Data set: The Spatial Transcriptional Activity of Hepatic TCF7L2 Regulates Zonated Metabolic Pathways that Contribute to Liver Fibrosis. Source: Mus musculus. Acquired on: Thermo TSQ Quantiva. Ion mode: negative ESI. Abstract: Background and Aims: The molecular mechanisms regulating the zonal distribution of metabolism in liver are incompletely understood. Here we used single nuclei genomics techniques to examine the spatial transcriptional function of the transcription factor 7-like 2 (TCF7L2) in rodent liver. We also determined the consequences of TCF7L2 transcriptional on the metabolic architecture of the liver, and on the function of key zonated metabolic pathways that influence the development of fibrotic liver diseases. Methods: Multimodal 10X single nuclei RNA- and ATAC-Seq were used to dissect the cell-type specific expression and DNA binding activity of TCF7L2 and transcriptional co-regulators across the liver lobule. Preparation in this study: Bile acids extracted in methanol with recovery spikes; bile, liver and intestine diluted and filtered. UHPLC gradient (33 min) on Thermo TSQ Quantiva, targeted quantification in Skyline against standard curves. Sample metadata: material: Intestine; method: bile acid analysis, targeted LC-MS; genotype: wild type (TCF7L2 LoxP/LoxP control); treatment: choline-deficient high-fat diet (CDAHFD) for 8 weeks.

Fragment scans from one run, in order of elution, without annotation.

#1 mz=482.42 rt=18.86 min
1. (482.4200, 100)

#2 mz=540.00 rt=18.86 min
1. (540.0000, 100)

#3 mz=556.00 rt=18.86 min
1. (556.0000, 100)

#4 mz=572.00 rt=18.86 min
1. (572.0000, 100)

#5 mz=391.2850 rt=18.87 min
1. (391.2850, 100)

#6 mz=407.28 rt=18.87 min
1. (407.2800, 100)

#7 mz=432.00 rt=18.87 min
1. (432.0000, 100)

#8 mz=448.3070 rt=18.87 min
1. (448.3070, 100)

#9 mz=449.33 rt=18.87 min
1. (449.3300, 100)

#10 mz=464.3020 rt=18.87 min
1. (464.3020, 100)

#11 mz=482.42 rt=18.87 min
1. (482.4200, 100)

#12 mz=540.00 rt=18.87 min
1. (540.0000, 100)
